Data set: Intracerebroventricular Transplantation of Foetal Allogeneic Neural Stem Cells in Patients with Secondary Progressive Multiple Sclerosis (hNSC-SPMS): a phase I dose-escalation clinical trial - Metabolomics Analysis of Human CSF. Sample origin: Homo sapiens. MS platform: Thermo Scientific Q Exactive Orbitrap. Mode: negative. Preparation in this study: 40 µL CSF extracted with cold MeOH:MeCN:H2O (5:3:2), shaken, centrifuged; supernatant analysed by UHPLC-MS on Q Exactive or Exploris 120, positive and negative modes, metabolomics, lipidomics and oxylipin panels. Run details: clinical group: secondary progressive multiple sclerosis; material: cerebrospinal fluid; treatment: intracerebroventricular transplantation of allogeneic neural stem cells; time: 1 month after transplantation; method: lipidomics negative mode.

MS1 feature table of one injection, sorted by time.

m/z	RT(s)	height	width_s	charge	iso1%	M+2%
223.1084	90	3.7e4	4	-	-	-
220.1092	90	3.6e4	7	-	-	-
202.0980	90	3.1e4	51	-	-	-
237.1241	90	2.3e4	20	-	-	-
193.1085	90	1.6e4	13	-	-	-
142.0498	90	1.2e4	7	-	-	-
261.1357	91	2.4e4	6	-	-	-
266.1513	91	2.4e4	33	-	-	-
218.9987	91	2.1e4	4	-	-	-
174.0011	91	1.5e4	28	-	-	-
171.1382	91	7.7e4	95	-	-	-
167.0897	91	2.7e4	10	-	-	-
239.1616	91	2.7e4	14	-	-	-
227.1652	91	2.6e4	43	-	-	-
235.1201	91	2.2e4	5	-	-	-
171.0666	91	1.9e4	16	-	-	-
179.0930	91	1.8e4	22	-	-	-
142.0191	91	1.6e4	28	-	-	-
127.0500	91	1.2e4	5	-	-	-
136.0756	91	9.5e3	4	-	-	-
223.1213	92	8.4e4	5	-	-	-
183.0767	92	2.4e4	17	-	-	-
177.0662	92	1.9e4	16	-	-	-
374.9920	92	1.9e4	6	-	-	-
365.0317	92	1.9e4	27	-	-	-
216.1138	92	1.7e4	19	-	-	-
132.0442	92	1.7e4	28	-	-	-
183.1021	92	1.4e4	10	-	-	-
139.0502	92	1.1e4	10	-	-	-
137.0708	92	9.0e4	4	-	-	-
238.9900	92	2.4e4	6	-	-	-
174.9537	92	1.8e4	2	-	-	-
142.0862	92	1.5e4	6	-	-	-
151.0601	92	1.5e4	18	-	-	-
202.9029	92	1.3e4	5	-	-	-
184.1082	92	1.2e4	9	-	-	-
222.9334	92	5.9e4	3	-	-	-
168.1021	92	3.6e4	59	-	-	-
201.0614	92	2.8e4	34	-	-	-
241.1558	92	2.3e4	16	-	-	-
429.3009	92	1.9e4	4	-	-	-
160.9345	92	1.8e4	19	-	-	-
215.0930	92	1.6e4	28	-	-	-
183.1381	92	1.1e4	4	-	-	-
149.0598	92	9.5e3	3	-	-	-
159.0667	92	9.2e3	7	-	-	-
189.0065	93	1.4e4	9	-	-	-
222.9375	93	3.4e4	3	-	-	-
302.0769	93	1.8e4	2	-	-	-
218.0427	93	1.3e4	3	-	-	-
191.1183	93	1.3e4	19	-	-	-
210.1130	93	1.9e4	27	-	-	-
164.8945	93	1.5e4	15	-	-	-
173.0923	93	1.1e4	8	-	-	-
359.0479	94	1.2e5	5	1	25	15
302.0058	94	1.9e4	7	-	-	-
188.0098	94	1.3e4	4	-	-	-
334.9768	94	8.7e3	3	-	-	-
263.1517	94	1.7e4	26	-	-	-
180.1134	94	1.6e4	27	-	-	-
333.1386	94	1.2e4	2	-	-	-
232.1091	95	1.9e4	28	-	-	-
168.1134	95	1.3e4	15	-	-	-
361.0125	95	1.1e4	7	-	-	-
169.0608	95	1.0e4	5	-	-	-
145.0971	95	9.4e3	5	-	-	-
258.1357	95	8.4e3	4	-	-	-
182.0927	95	1.8e4	42	-	-	-
273.1361	95	1.3e4	18	-	-	-
250.1449	95	1.1e4	5	-	-	-
134.0348	95	8.7e3	6	-	-	-
351.0346	96	1.1e4	4	-	-	-
277.1669	96	9.5e3	3	-	-	-
292.1671	96	9.4e3	2	-	-	-
297.1822	96	8.3e3	5	-	-	-
179.0704	96	8.0e3	3	-	-	-
158.1257	96	7.7e3	5	-	-	-
226.0066	96	5.8e4	12	-	-	-
374.0631	96	3.1e4	6	-	-	-
223.6778	96	1.4e4	3	-	-	-
427.0502	96	1.5e4	4	-	-	-
168.0018	96	1.4e4	11	-	-	-
252.1352	96	1.4e4	25	-	-	-
189.0774	96	1.1e4	13	-	-	-
214.0981	96	1.0e4	5	-	-	-
143.0814	96	1.0e4	7	-	-	-
1037.6854	96	9.3e3	4	-	-	-
179.1013	96	8.7e3	2	-	-	-
425.0536	97	3.1e4	6	-	-	-
287.0623	97	1.2e4	7	-	-	-
160.0970	97	9.2e3	6	-	-	-
237.1360	97	1.0e4	12	-	-	-
277.1562	97	9.8e3	5	-	-	-
285.2072	97	7.9e3	4	-	-	-
218.0935	98	1.0e4	6	-	-	-
171.0767	98	1.0e4	5	-	-	-
306.1824	98	8.9e3	5	-	-	-
379.0040	98	8.0e3	4	-	-	-
307.1917	98	3.6e4	5	1	28	-
257.2398	98	1.4e4	18	-	-	-
417.1923	98	1.3e4	2	-	-	-
178.0867	98	1.1e4	4	-	-	-
253.0751	98	1.1e4	4	-	-	-
303.0030	98	1.0e4	5	-	-	-
320.1978	99	9.3e3	11	-	-	-
243.1717	99	7.5e3	2	-	-	-
378.9840	99	1.3e4	7	-	-	-
194.0816	99	1.2e4	24	-	-	-
345.0686	99	1.1e4	5	-	-	-
993.6587	99	9.2e3	3	-	-	-
251.1513	99	8.5e3	3	-	-	-
247.1447	99	8.5e3	4	-	-	-
150.0662	100	8.0e4	58	-	-	-
252.1605	100	9.9e3	5	-	-	-
168.0769	100	1.2e4	17	-	-	-
212.1403	100	1.2e4	16	-	-	-
159.0554	100	1.1e4	9	-	-	-
142.0498	100	8.1e3	4	-	-	-
312.5009	100	3.5e4	5	-	-	-
296.5116	100	3.4e4	2	-	-	-
367.2129	100	2.3e4	4	-	-	-
179.1181	100	1.2e4	12	-	-	-
301.1671	100	1.0e4	15	-	-	-
149.0597	100	8.4e3	4	-	-	-
395.0690	101	1.1e5	3	1	36	27
317.0715	101	8.3e4	4	-	-	-
159.9444	101	7.5e4	4	-	-	-
135.0471	101	7.1e4	5	1	16	-
301.0410	101	6.8e4	4	-	-	-
173.0243	101	6.1e4	4	-	-	-
179.9036	101	5.1e4	4	-	-	-
313.6565	101	4.8e4	4	-	-	-
430.0175	101	3.0e4	4	1	39	-
351.0522	101	2.0e4	4	-	-	-
158.8574	101	1.4e4	6	-	-	-
334.9771	101	1.3e4	6	-	-	-
204.9033	101	1.2e4	8	-	-	-
178.0614	101	1.1e4	3	-	-	-
178.5016	101	1.0e4	3	-	-	-
157.7894	101	9.5e3	2	-	-	-
172.1416	101	8.5e3	7	-	-	-
316.0572	101	7.9e4	7	-	-	-
317.0545	101	4.9e4	7	-	-	-
349.0556	101	4.3e4	6	-	-	-
217.1089	101	2.0e4	27	-	-	-
249.1355	101	1.5e4	26	-	-	-
206.9963	101	1.3e4	4	-	-	-
189.9789	101	1.2e4	2	-	-	-
1095.7265	101	9.7e3	4	-	-	-
393.9629	102	1.5e4	21	-	-	-
387.0975	102	1.1e4	2	-	-	-
335.0611	102	1.1e4	2	-	-	-
303.0223	102	9.3e3	8	-	-	-
333.0491	102	3.8e4	5	-	-	-
312.4971	102	1.8e4	3	-	-	-
279.1638	102	1.6e4	18	-	-	-
322.1775	102	1.4e4	25	-	-	-
376.0421	102	1.0e4	4	-	-	-
156.9800	102	9.9e3	9	-	-	-
192.9807	102	8.9e3	2	-	-	-
238.6767	102	2.3e4	3	-	-	-
344.9990	102	1.2e4	9	-	-	-
231.1135	102	1.1e4	8	-	-	-
183.1382	102	9.8e3	8	-	-	-
233.1546	103	6.5e4	4	1	18	-
332.0522	103	4.9e4	6	-	-	-
282.1826	103	1.1e4	13	-	-	-
281.0160	103	1.4e4	5	-	-	-
241.0026	103	1.1e4	5	-	-	-
282.1466	103	9.2e3	6	-	-	-
245.1295	103	8.6e3	7	-	-	-
237.0437	104	1.9e4	14	-	-	-
353.2004	104	1.8e4	5	-	-	-
201.3223	104	1.3e4	11	-	-	-
287.1518	104	1.2e4	14	-	-	-
441.0179	104	9.5e3	4	-	-	-
268.1667	104	9.4e3	6	-	-	-
239.1589	104	8.2e3	3	-	-	-
526.2526	104	2.5e4	11	-	-	-
127.0500	104	1.1e4	13	-	-	-
160.0970	104	8.5e3	5	-	-	-
317.9768	104	1.4e4	14	-	-	-
178.0866	104	1.2e4	16	-	-	-
218.0933	104	1.1e4	6	-	-	-
189.9788	104	9.7e3	5	-	-	-
138.0661	104	9.6e3	2	-	-	-
1007.6741	104	8.5e3	4	-	-	-
459.2030	105	3.1e4	3	-	-	-
329.0735	105	1.6e4	4	-	-	-
329.0215	105	1.3e4	22	-	-	-
247.1448	105	7.8e3	4	-	-	-
166.9928	105	2.1e4	28	-	-	-
313.1648	105	2.0e4	9	-	-	-
449.1737	105	1.2e4	4	-	-	-
225.1494	105	1.1e4	5	-	-	-
417.1921	105	8.1e3	3	-	-	-
789.5220	106	1.0e4	2	-	-	-
175.1332	106	9.2e3	4	-	-	-
497.1678	106	8.3e3	3	-	-	-
169.0609	106	8.1e3	5	-	-	-
525.2495	106	7.2e4	15	-	-	-
395.2441	106	3.7e4	5	-	-	-
315.0216	106	1.4e4	11	-	-	-
238.8918	106	1.3e4	13	-	-	-
272.1506	106	1.3e4	23	-	-	-
295.2283	106	9.0e3	4	-	-	-
159.0554	106	9.0e3	8	-	-	-
158.8921	107	8.6e3	3	-	-	-
243.0602	107	1.4e4	5	-	-	-
287.9945	107	1.3e4	16	-	-	-
126.0548	107	8.2e3	4	-	-	-
209.0667	108	4.5e4	7	-	-	-
287.0622	108	1.9e4	6	-	-	-
237.9926	108	1.3e4	14	-	-	-
361.0448	108	1.2e4	7	-	-	-
215.1285	108	7.9e3	3	-	-	-
209.0303	108	1.1e5	6	-	-	-
238.6713	108	3.3e4	3	-	-	-
177.0773	108	2.6e4	7	-	-	-
168.0188	108	2.4e4	7	-	-	-
255.1716	108	1.9e4	17	-	-	-
169.0161	108	1.5e4	5	-	-	-
231.1247	108	1.5e4	23	-	-	-
152.9671	108	1.4e4	9	-	-	-
174.9538	108	1.2e4	12	-	-	-
239.1647	108	9.9e3	3	-	-	-
979.6415	108	9.5e3	4	-	-	-
381.0715	109	9.1e4	5	1	32	21
239.4454	109	5.4e4	3	-	-	-
223.3756	109	5.3e4	3	-	-	-
286.0647	109	2.8e4	7	-	-	-
416.0196	109	2.6e4	6	-	-	-
299.6213	109	2.3e4	2	-	-	-
297.5815	109	1.9e4	5	-	-	-
177.9674	109	1.8e4	26	-	-	-
201.3225	109	1.5e4	4	-	-	-
935.6155	109	1.5e4	6	-	-	-
231.1430	109	1.2e4	16	-	-	-
719.3442	109	1.1e4	6	-	-	-
387.0973	109	1.0e4	4	-	-	-
270.2523	109	8.6e3	4	-	-	-
238.6778	109	2.5e4	2	-	-	-
530.0497	109	2.1e4	2	-	-	-
182.1178	109	1.4e4	30	-	-	-
891.5905	109	1.2e4	8	-	-	-
144.0556	109	1.1e4	22	-	-	-
377.0039	109	1.1e5	4	1	27	-
222.6840	109	3.2e4	3	-	-	-
267.1717	109	2.1e4	39	-	-	-
304.9647	109	2.0e4	3	-	-	-
361.0126	109	1.4e4	5	-	-	-
523.0814	109	1.4e4	3	-	-	-
1125.7355	109	1.4e4	2	-	-	-
156.8938	109	1.3e4	8	-	-	-
503.0307	109	1.3e4	3	-	-	-
142.0862	109	1.2e4	20	-	-	-
269.0133	110	1.4e4	24	-	-	-
219.1248	110	1.3e4	17	-	-	-
197.1175	110	1.0e4	17	-	-	-
163.0604	110	8.4e3	3	-	-	-
269.2123	110	9.1e4	96	-	-	-
293.1800	110	3.8e4	4	-	-	-
179.1182	110	1.1e4	5	-	-	-
240.1605	110	1.0e4	9	-	-	-
188.0097	110	9.8e3	3	-	-	-
226.9868	110	1.6e4	6	-	-	-
253.0751	110	1.5e4	10	-	-	-
236.1043	110	1.4e4	4	-	-	-
285.0267	110	1.0e4	9	-	-	-
139.0501	110	1.0e4	7	-	-	-
224.1480	110	9.1e3	3	-	-	-
184.1166	110	7.8e3	6	-	-	-
265.1480	111	8.3e4	16	-	-	-
271.2282	111	2.7e4	36	-	-	-
208.9499	111	1.4e4	23	-	-	-
378.9837	111	1.1e4	4	-	-	-
283.9946	111	9.6e3	2	-	-	-
333.1385	111	4.2e4	7	-	-	-
327.1811	111	1.7e4	2	-	-	-
344.9990	111	9.3e3	4	-	-	-
180.0770	112	1.5e4	27	-	-	-
847.5638	112	1.1e4	5	-	-	-
194.9812	112	1.1e4	3	-	-	-
1081.7102	112	1.0e4	3	-	-	-
305.2160	112	1.7e4	7	-	-	-
375.1817	112	1.1e4	7	-	-	-
206.1181	112	1.0e4	3	-	-	-
268.1667	112	9.1e3	6	-	-	-
327.1927	112	1.4e4	25	-	-	-
567.2963	112	1.3e4	2	-	-	-
247.1450	112	1.2e4	4	-	-	-
803.5377	112	1.1e4	3	-	-	-
212.1402	113	1.2e4	3	-	-	-
195.0770	113	1.1e4	4	-	-	-
245.1295	113	8.5e3	5	-	-	-
498.0934	113	1.4e4	25	-	-	-
524.1121	113	1.1e4	10	-	-	-
277.1670	113	9.4e3	3	-	-	-
359.0841	114	5.4e4	4	-	-	-
135.0470	114	4.7e4	4	-	-	-
374.0995	114	2.8e4	5	-	-	-
429.3009	114	2.2e4	6	-	-	-
221.1543	114	2.1e4	19	-	-	-
238.1558	114	1.6e4	28	-	-	-
126.9037	114	1.4e4	29	-	-	-
993.6581	114	1.4e4	6	-	-	-
489.2495	114	1.3e4	10	-	-	-
431.0175	114	1.3e4	6	-	-	-
158.8573	114	1.2e4	6	-	-	-
157.7894	114	1.1e4	3	-	-	-
183.1019	114	1.1e4	5	-	-	-
238.1197	114	1.1e4	5	-	-	-
349.0555	114	5.0e4	6	-	-	-
351.0521	114	2.4e4	13	-	-	-
499.0904	114	2.0e4	25	-	-	-
499.0724	114	1.9e4	5	-	-	-
526.0910	114	1.6e4	5	-	-	-
284.9914	114	1.3e4	15	-	-	-
243.1350	114	1.2e4	5	-	-	-
746.1381	114	1.1e4	5	-	-	-
425.0404	114	7.6e3	2	-	-	-
427.0329	115	1.8e4	6	-	-	-
310.1777	115	1.5e4	25	-	-	-
238.1447	115	1.2e4	16	-	-	-
528.0699	115	1.2e4	5	-	-	-
242.0384	115	1.1e4	6	-	-	-
289.1669	115	1.0e4	8	-	-	-
235.1088	115	1.0e4	5	-	-	-
252.1605	115	9.6e3	5	-	-	-
312.5071	115	2.5e4	5	-	-	-
296.5188	115	1.6e4	4	-	-	-
278.1879	115	1.5e4	24	-	-	-
171.0191	115	1.5e4	33	-	-	-
243.0356	115	1.4e4	6	-	-	-
254.1509	115	1.0e4	14	-	-	-
187.1332	115	8.9e3	4	-	-	-
301.1444	116	1.9e4	34	-	-	-
144.0655	116	1.6e4	28	-	-	-
225.1856	116	1.3e4	15	-	-	-
303.0215	116	1.2e4	4	-	-	-
393.1048	116	1.0e4	6	-	-	-
157.0508	116	9.5e3	4	-	-	-
295.2284	116	9.4e3	5	-	-	-
194.9812	116	8.9e3	3	-	-	-
441.0177	116	7.4e3	3	-	-	-
281.0158	116	1.8e4	4	-	-	-
466.1123	116	1.4e4	2	-	-	-
168.1133	116	1.3e4	6	-	-	-
241.1192	116	1.3e4	18	-	-	-
247.1449	116	1.3e4	2	-	-	-
759.5119	116	1.3e4	6	-	-	-
139.0501	116	1.1e4	5	-	-	-
273.1359	116	1.1e4	3	-	-	-
294.1826	116	1.4e4	14	-	-	-
174.9538	116	1.0e4	2	-	-	-
126.0548	116	9.0e3	7	-	-	-
277.1843	117	7.2e4	16	-	-	-
391.0196	117	3.9e4	3	-	-	-
239.0231	117	3.5e4	13	-	-	-
312.4975	117	3.4e4	4	-	-	-
949.6320	117	1.3e4	8	-	-	-
454.0520	117	1.2e4	4	-	-	-
189.0066	117	1.2e4	6	-	-	-
238.8917	117	1.0e4	7	-	-	-
223.3750	117	5.5e4	3	-	-	-
1095.7270	117	1.8e4	3	-	-	-
239.4451	117	1.7e4	5	-	-	-
314.6601	117	1.5e4	4	-	-	-
206.1293	117	1.2e4	2	-	-	-
261.1456	117	1.2e4	7	-	-	-
861.5784	117	1.1e4	2	-	-	-
222.6791	118	4.1e4	8	-	-	-
238.6721	118	1.4e4	2	-	-	-
248.0799	118	1.3e4	4	-	-	-
214.1890	118	1.2e4	8	-	-	-
171.1131	118	3.2e4	127	-	-	-
231.1430	118	1.5e4	4	-	-	-
409.2362	118	1.4e4	2	-	-	-
200.7263	118	9.7e3	2	-	-	-
164.8211	118	9.2e4	3	-	-	-
137.0709	118	9.0e4	48	-	-	-
307.1917	118	6.2e4	5	-	-	-
353.2124	118	5.1e4	3	-	-	-
213.0252	118	1.9e4	3	-	-	-
271.9409	118	1.3e4	29	-	-	-
202.1443	118	1.0e4	3	-	-	-
247.0439	119	1.1e5	3	-	-	-
210.0659	119	8.3e4	4	-	-	-
152.9671	119	8.0e4	4	-	-	-
247.0313	119	7.9e4	4	-	-	-
225.0616	119	7.5e4	4	-	-	-
211.0635	119	5.9e4	4	-	-	-
210.0705	119	5.5e4	3	-	-	-
147.0293	119	4.8e4	3	-	-	-
280.9820	119	4.7e4	3	-	-	-
193.0352	119	4.6e4	3	-	-	-
169.0337	119	4.6e4	3	-	-	-
209.0303	119	4.2e4	5	-	-	-
153.0021	119	4.1e4	4	-	-	-
133.9847	119	3.5e4	3	-	-	-
